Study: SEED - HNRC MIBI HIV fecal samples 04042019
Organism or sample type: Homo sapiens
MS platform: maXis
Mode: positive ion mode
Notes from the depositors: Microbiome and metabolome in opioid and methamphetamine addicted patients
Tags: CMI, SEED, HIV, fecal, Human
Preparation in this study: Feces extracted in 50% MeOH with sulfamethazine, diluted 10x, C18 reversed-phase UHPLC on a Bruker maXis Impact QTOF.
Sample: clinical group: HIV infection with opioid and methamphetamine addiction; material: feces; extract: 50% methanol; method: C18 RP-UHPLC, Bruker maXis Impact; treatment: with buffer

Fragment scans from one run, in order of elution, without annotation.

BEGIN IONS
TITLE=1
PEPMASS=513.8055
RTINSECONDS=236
365.140 7
221.138 23
177.113 38
166.090 27
144.078 25
133.086 100
124.080 12
102.068 13
89.059 71
80.054 7
END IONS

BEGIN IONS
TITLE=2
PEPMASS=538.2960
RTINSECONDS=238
538.296 100
535.788 1
221.138 2
188.103 1
177.112 4
166.090 2
144.077 4
133.086 6
122.062 1
89.059 4
END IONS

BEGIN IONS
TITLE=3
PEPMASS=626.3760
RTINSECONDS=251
624.032 30
623.032 100
594.338 16
593.333 49
541.009 12
469.252 23
468.249 59
344.173 17
343.163 5
301.156 7
END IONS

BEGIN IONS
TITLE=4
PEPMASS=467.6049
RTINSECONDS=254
427.129 8
346.147 18
345.145 100
342.138 9
299.139 5
133.086 8
END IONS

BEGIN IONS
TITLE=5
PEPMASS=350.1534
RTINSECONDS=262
198.060 33
181.054 10
180.048 78
167.088 6
166.086 100
152.051 40
148.075 14
126.092 5
106.066 7
83.088 7
END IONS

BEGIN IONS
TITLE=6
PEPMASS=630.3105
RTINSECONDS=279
630.312 48
342.148 6
341.152 24
340.148 100
339.140 6
267.095 9
END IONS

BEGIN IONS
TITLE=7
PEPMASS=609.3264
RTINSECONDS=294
609.325 20
486.259 9
485.249 41
484.244 100
331.165 20
317.150 28
177.111 9
133.086 14
102.067 9
89.060 11
END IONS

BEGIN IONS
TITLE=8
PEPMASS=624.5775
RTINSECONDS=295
623.032 17
622.029 100
558.018 3
540.006 12
477.989 4
475.995 3
455.987 2
413.978 2
393.971 3
END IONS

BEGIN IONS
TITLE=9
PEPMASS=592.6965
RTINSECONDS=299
221.139 13
177.111 47
146.093 13
144.077 32
133.086 100
124.081 33
102.067 22
89.061 61
87.043 14
73.029 13
END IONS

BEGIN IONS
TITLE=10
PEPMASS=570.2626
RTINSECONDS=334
570.263 10
437.270 6
427.172 10
413.202 5
412.199 8
411.194 14
167.090 17
166.086 100
122.096 7
106.063 6
END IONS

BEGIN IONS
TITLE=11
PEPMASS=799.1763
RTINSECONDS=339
414.274 4
413.267 10
412.251 8
412.089 10
411.249 31
411.083 23
224.045 7
223.036 100
201.056 7
183.045 8
END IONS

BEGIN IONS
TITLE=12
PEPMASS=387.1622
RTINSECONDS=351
341.131 11
324.120 3
323.120 17
305.110 21
272.834 7
243.164 3
172.944 8
154.932 40
138.917 8
136.921 100
END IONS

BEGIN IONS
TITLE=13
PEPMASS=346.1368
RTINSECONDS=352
341.130 5
323.124 6
305.110 11
272.837 3
261.174 3
225.155 6
172.942 10
154.932 33
138.918 5
136.921 100
END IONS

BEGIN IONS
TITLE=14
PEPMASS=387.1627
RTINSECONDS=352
359.143 2
341.129 13
323.119 16
305.109 27
272.837 3
192.878 5
172.943 12
154.933 36
138.916 8
136.922 100
END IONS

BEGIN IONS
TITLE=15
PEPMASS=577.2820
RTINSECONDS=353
575.346 3
407.150 5
327.195 3
313.122 3
312.130 13
311.126 100
293.219 5
277.181 5
144.934 3
142.939 27
END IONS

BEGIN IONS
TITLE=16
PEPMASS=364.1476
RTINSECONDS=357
295.209 10
294.205 37
277.199 23
276.194 100
136.921 8
112.036 6
END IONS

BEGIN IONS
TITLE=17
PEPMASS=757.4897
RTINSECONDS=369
757.490 100
177.116 1
133.090 1
END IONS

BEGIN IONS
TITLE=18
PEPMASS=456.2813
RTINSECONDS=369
456.280 100
451.242 8
437.246 11
393.219 16
349.191 9
305.164 12
261.137 9
147.084 16
133.089 16
89.062 12
END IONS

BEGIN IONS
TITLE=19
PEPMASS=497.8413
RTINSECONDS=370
495.281 36
481.286 49
437.256 52
393.228 31
349.201 32
191.116 23
177.120 52
147.087 50
133.092 100
89.064 89
END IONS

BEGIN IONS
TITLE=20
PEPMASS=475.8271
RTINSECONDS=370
451.252 32
437.256 68
393.229 52
349.200 36
305.172 37
191.115 30
177.121 43
147.087 65
133.092 100
89.064 66
END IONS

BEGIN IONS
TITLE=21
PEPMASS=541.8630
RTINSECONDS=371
525.308 41
481.278 38
437.249 26
393.224 24
349.197 23
177.118 44
147.084 28
144.082 27
133.090 100
89.063 71
END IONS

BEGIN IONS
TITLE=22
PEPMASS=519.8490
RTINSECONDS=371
495.276 26
481.279 71
437.251 55
393.225 34
349.196 46
177.118 48
147.085 41
144.082 31
133.090 100
89.063 97
END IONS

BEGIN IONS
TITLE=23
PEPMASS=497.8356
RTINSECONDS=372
495.273 27
481.280 42
451.244 22
437.249 49
393.226 27
349.199 21
177.117 29
147.086 40
133.090 100
89.063 74
END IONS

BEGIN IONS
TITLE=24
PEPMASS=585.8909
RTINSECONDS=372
569.335 9
525.308 9
481.280 8
393.224 5
317.201 15
316.198 100
177.118 13
144.082 5
133.090 21
89.063 15
END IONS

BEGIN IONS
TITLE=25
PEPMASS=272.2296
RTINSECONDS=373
183.178 3
123.120 2
109.104 11
95.088 26
91.060 4
90.057 100
85.103 5
81.072 8
71.088 4
67.056 3
END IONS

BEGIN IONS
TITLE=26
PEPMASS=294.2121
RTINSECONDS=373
294.212 100
285.200 7
284.197 16
267.193 14
266.195 6
241.155 6
226.261 5
224.146 7
223.143 11
112.040 24
END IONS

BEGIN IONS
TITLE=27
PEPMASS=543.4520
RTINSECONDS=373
273.233 18
272.229 100
183.179 14
109.104 3
95.088 3
91.060 3
90.057 83
END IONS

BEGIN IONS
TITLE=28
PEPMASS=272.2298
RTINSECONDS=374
183.179 3
109.104 12
95.088 26
91.060 3
90.057 100
85.103 6
83.088 2
81.072 8
71.087 6
67.056 4
END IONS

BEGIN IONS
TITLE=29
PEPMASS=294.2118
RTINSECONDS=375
294.211 100
284.204 2
276.200 6
267.185 4
266.187 6
259.170 4
251.102 2
223.175 3
223.143 6
112.040 26
END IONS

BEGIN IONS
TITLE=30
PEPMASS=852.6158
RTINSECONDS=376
757.485 4
583.400 6
582.398 34
581.396 100
537.405 7
493.416 3
399.225 10
328.186 15
316.193 55
310.176 19
END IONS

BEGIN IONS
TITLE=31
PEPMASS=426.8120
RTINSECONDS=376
328.186 61
311.180 19
310.175 98
302.207 25
285.199 15
284.196 81
266.185 100
241.153 14
223.141 18
90.056 40
END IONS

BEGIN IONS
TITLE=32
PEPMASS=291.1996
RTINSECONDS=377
285.196 15
284.194 82
267.185 15
266.183 100
259.162 13
241.152 18
225.156 15
223.141 43
146.012 14
112.038 12
END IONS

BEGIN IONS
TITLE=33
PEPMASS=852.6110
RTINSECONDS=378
757.482 7
583.396 4
582.396 20
581.392 61
537.403 4
399.223 7
328.184 12
316.191 100
311.132 4
310.174 13
END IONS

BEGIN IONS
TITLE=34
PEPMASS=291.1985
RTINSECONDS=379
285.194 11
284.193 60
267.187 10
266.181 100
264.164 8
259.161 10
254.211 11
241.149 27
223.139 32
128.003 12
END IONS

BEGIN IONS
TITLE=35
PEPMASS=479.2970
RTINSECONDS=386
479.298 100
434.234 6
433.234 5
381.184 3
340.279 2
339.290 13
313.273 4
165.090 4
135.118 2
95.087 2
END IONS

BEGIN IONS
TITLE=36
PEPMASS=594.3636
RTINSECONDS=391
594.361 100
591.014 8
566.337 7
233.188 5
128.950 7
121.066 6
END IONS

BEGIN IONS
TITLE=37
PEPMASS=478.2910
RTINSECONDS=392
478.289 100
475.779 6
475.280 6
407.210 6
339.294 9
233.194 7
177.115 6
165.093 6
133.089 6
121.066 11
END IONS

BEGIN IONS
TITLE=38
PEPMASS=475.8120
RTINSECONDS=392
451.235 40
407.209 46
277.219 50
233.193 100
177.116 47
165.093 65
147.083 31
133.087 85
121.066 95
89.061 69
END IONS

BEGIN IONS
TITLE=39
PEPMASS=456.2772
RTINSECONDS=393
456.275 100
454.271 5
453.769 17
453.266 23
407.209 6
233.193 9
165.094 7
133.088 10
121.066 19
89.061 8
END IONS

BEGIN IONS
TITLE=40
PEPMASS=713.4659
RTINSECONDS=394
713.466 100
710.516 1
133.089 1
END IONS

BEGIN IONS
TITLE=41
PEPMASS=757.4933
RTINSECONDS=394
757.494 100
754.545 1
133.090 1
END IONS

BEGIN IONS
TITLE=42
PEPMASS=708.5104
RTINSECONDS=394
708.510 54
691.483 34
278.228 19
277.225 100
233.197 66
177.117 46
165.096 26
133.090 92
121.068 19
89.062 39
END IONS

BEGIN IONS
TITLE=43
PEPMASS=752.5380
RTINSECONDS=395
752.538 78
736.514 17
735.510 34
278.228 21
277.225 100
233.197 67
177.117 49
165.096 24
133.090 100
89.062 42
END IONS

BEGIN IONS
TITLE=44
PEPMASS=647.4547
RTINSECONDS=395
278.228 21
277.224 100
234.200 18
233.197 100
177.117 26
165.095 31
147.084 26
133.090 77
121.068 34
89.062 47
END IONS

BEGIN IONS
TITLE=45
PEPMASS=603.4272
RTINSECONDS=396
278.228 20
277.224 93
234.200 20
233.197 100
177.118 23
165.096 35
147.084 27
133.089 68
121.068 37
89.062 44
END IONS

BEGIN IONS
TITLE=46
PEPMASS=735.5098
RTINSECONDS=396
278.228 20
277.224 100
234.200 14
233.197 80
177.117 36
165.096 26
147.084 20
133.089 86
121.068 21
89.062 46
END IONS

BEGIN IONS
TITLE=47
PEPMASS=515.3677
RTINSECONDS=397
278.225 13
277.222 62
234.198 19
233.194 100
177.117 13
165.094 42
147.083 32
133.088 46
121.067 66
89.061 42
END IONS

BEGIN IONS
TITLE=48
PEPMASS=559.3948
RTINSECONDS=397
278.225 17
277.221 81
234.198 19
233.194 100
177.116 17
165.094 38
147.083 29
133.088 58
121.067 47
89.061 42
END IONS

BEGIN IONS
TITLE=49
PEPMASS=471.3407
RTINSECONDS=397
277.221 53
234.197 18
233.194 100
209.121 13
165.094 57
149.099 11
147.083 34
133.088 40
121.067 100
89.061 40
END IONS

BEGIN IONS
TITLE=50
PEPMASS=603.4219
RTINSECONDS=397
278.225 18
277.222 88
234.198 19
233.195 100
177.116 23
165.094 35
147.083 28
133.088 68
121.067 38
89.061 45
END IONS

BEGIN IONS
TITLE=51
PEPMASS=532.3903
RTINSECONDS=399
515.363 26
403.237 38
277.219 99
233.193 100
177.114 31
165.093 58
147.082 27
133.087 77
121.066 52
89.061 43
END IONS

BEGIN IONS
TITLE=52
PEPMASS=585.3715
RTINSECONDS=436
585.372 100
582.369 4
569.315 2
558.016 4
188.102 3
177.113 6
166.091 2
144.077 5
134.087 4
133.086 5
END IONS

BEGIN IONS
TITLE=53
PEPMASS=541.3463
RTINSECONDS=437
541.347 100
538.338 6
331.175 2
233.066 2
221.132 3
177.114 4
166.090 2
144.076 5
133.086 4
89.061 7
END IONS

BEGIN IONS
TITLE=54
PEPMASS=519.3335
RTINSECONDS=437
519.333 100
517.351 2
516.320 3
177.109 4
166.091 2
144.076 5
133.086 6
89.060 7
END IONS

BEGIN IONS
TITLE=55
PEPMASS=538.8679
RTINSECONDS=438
537.339 100
498.323 13
497.314 19
343.226 22
177.113 28
133.086 33
89.061 28
END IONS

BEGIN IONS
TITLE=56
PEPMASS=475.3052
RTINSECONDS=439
475.305 100
363.170 6
289.162 6
177.110 7
165.088 5
144.076 12
133.086 15
END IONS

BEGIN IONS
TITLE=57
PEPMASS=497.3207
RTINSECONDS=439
497.320 100
494.809 7
494.319 5
177.114 5
133.085 10
89.061 13
END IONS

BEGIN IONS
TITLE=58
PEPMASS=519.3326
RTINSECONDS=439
519.330 100
177.112 9
147.121 8
133.084 13
END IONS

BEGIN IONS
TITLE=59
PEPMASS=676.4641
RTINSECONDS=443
676.462 32
277.214 24
234.193 5
233.187 22
175.098 6
165.090 14
145.085 11
133.086 6
102.063 5
101.059 100
END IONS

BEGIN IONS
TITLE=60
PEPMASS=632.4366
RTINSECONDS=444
632.437 33
317.205 11
277.217 20
259.095 17
233.191 15
165.089 9
147.081 18
128.952 7
121.066 18
101.060 100
END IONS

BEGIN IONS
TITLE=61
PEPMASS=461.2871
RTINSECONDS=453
461.289 100
444.264 2
299.060 5
281.050 6
161.132 3
128.956 3
95.089 3
END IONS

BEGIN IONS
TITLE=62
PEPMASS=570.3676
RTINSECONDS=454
570.367 100
210.119 4
177.113 7
133.087 7
102.066 5
89.058 7
END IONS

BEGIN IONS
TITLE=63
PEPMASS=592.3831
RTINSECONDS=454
592.379 100
589.420 5
589.379 5
289.164 3
188.102 3
166.093 5
144.076 10
89.060 6
END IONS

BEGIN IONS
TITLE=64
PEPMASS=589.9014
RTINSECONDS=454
548.862 65
548.350 46
177.113 59
133.081 76
89.061 100
END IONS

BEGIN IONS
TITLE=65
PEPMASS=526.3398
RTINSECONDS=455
526.341 100
177.114 6
133.083 6
89.060 7
END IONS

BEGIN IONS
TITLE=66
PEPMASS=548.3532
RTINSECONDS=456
548.353 100
177.113 4
144.080 4
133.087 14
89.060 9
END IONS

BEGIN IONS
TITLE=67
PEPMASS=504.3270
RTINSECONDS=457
504.329 100
502.367 6
501.333 5
177.116 6
133.085 13
END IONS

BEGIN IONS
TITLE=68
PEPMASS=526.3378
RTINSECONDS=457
526.341 100
144.075 6
133.090 8
128.954 9
END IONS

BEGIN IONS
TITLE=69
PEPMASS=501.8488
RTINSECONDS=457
177.115 70
149.131 60
144.078 75
133.087 100
END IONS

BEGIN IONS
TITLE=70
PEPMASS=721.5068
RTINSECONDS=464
721.503 100
END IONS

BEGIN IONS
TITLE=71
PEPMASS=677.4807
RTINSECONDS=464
677.481 100
401.265 9
177.116 3
133.089 3
END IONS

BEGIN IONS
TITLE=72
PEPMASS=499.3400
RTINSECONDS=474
499.340 100
497.280 36
496.334 5
441.220 7
END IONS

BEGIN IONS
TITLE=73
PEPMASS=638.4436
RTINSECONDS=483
635.913 11
415.309 17
414.303 100
339.270 34
321.255 10
211.150 10
201.163 12
161.132 9
158.079 14
147.115 10
END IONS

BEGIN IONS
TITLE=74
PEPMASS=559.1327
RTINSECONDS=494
559.131 100
357.068 19
301.212 23
301.060 10
283.046 8
268.996 8
267.000 8
225.059 10
223.064 13
207.035 8
END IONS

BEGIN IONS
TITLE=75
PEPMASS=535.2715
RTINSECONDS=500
535.271 100
508.274 4
507.277 7
461.235 3
447.223 7
435.265 5
355.068 3
281.055 4
267.002 4
223.066 3
END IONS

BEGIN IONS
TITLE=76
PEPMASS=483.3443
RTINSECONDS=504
483.347 100
284.268 5
283.266 7
256.265 11
255.232 5
228.233 14
227.103 17
END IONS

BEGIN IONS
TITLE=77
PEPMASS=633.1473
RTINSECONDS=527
633.149 100
373.094 4
358.069 6
357.070 10
356.069 8
355.069 8
329.243 7
268.994 5
225.056 5
223.063 6
END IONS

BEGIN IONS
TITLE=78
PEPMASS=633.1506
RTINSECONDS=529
633.149 100
358.068 5
357.068 18
356.071 8
355.068 9
301.063 7
267.003 4
225.061 5
224.063 5
223.065 7
END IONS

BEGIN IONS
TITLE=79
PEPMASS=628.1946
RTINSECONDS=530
625.393 41
356.071 33
355.071 100
341.017 23
299.064 31
285.009 39
281.051 28
267.000 41
225.045 29
223.063 46
END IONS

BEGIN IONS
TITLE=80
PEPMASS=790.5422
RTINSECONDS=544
790.544 100
254.214 3
210.118 3
END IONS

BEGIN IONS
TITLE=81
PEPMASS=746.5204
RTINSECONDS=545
746.519 100
746.431 3
END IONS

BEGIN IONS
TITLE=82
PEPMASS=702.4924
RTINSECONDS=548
702.491 100
END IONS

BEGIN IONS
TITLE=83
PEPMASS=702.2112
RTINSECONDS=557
429.089 16
359.029 28
357.073 18
356.074 39
355.071 100
341.017 21
299.064 19
281.051 23
267.000 18
223.064 30
END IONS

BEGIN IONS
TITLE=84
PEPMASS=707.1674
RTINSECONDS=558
707.170 100
705.483 3
431.087 3
427.316 4
357.070 4
356.072 7
355.071 5
284.819 3
224.068 3
223.061 4
END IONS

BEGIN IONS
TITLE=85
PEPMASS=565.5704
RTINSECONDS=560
565.565 11
327.334 21
311.317 19
310.311 100
309.328 21
299.306 31
283.281 18
282.279 89
281.297 24
184.890 11
END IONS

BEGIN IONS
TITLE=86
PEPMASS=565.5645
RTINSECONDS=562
565.567 8
327.337 23
311.316 32
310.311 93
309.326 18
300.310 7
299.306 27
283.283 18
282.280 100
281.297 16
END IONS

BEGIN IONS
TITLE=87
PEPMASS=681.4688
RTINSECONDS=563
681.471 100
540.539 5
539.518 15
538.522 52
537.514 6
520.503 7
355.072 5
326.300 8
END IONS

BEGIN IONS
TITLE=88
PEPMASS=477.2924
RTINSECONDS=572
366.169 9
365.166 32
363.177 8
310.109 15
309.104 49
254.047 9
253.043 100
242.845 8
184.890 13
147.118 9
END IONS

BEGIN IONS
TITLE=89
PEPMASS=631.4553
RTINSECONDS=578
631.458 100
299.064 6
216.918 4
END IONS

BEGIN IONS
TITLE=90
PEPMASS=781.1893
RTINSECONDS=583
781.189 100
779.519 2
372.104 3
358.067 3
357.069 8
356.074 5
355.070 7
281.055 4
267.001 3
223.062 3
END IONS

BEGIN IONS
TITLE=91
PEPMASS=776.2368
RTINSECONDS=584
429.090 25
371.099 32
359.032 25
357.069 16
356.070 23
355.070 100
341.017 30
299.061 28
281.052 27
223.063 29
END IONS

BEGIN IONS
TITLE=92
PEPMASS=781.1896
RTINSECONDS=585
781.189 100
431.085 4
429.335 5
357.076 10
356.071 10
355.067 6
282.055 4
281.048 4
225.063 6
223.061 5
END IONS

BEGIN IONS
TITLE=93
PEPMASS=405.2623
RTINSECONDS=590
405.261 100
293.140 5
184.888 8
END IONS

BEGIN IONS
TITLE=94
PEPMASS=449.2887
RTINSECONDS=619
449.289 100
447.267 6
184.893 6
END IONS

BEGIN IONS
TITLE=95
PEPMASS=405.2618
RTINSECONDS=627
405.261 100
293.138 5
184.888 11
END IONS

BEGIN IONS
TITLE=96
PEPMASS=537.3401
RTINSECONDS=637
537.340 100
318.794 4
283.286 6
282.277 23
281.292 3
218.917 3
216.923 5
200.952 3
90.975 5
80.948 4
END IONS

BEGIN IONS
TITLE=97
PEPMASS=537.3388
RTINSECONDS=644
537.342 100
363.789 5
299.302 7
282.281 20
216.924 5
184.888 4
90.977 11
END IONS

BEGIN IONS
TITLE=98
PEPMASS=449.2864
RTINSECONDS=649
449.289 100
447.293 7
216.924 5
184.888 5
90.978 5
END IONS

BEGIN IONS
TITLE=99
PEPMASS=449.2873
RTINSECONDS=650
449.287 100
216.921 12
80.948 8
END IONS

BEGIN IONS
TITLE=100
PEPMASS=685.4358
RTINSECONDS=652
685.436 100
END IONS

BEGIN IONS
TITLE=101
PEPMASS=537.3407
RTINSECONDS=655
537.341 100
316.187 4
299.303 6
282.280 21
281.299 5
280.266 5
158.964 10
93.070 4
90.976 5
END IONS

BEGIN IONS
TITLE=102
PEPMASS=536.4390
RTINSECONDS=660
282.280 100
211.149 38
199.148 25
197.134 27
157.102 56
146.108 26
133.102 28
107.086 36
106.073 28
105.071 33
END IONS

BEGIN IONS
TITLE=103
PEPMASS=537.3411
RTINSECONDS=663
537.341 100
343.230 4
283.283 6
282.276 13
281.293 4
158.963 4
157.101 4
145.102 4
133.098 5
80.947 5
END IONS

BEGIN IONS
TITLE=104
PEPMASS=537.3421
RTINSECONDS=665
537.340 100
299.304 6
283.282 6
282.279 10
226.954 5
216.924 4
END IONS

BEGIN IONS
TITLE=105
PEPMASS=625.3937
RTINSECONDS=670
625.392 25
623.033 26
622.030 100
558.018 4
541.017 3
540.005 11
477.992 5
475.993 5
415.967 3
393.971 4
END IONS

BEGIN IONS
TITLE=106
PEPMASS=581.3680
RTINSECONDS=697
581.366 100
226.951 10
END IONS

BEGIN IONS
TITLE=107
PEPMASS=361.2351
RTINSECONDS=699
361.236 100
158.964 14
90.976 11
END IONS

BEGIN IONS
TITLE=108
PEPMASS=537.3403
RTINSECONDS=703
537.340 100
283.281 7
282.279 30
281.300 5
256.262 4
158.966 5
END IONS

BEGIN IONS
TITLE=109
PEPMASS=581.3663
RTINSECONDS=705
581.365 100
316.183 4
226.951 11
158.965 4
90.977 4
END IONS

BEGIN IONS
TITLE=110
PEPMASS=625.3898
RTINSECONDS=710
625.392 20
623.030 25
622.029 100
621.949 3
558.012 4
540.006 13
477.995 5
475.991 4
455.995 3
393.974 3
END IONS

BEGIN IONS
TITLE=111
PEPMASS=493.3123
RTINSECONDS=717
493.315 100
243.128 5
158.965 8
90.976 24
END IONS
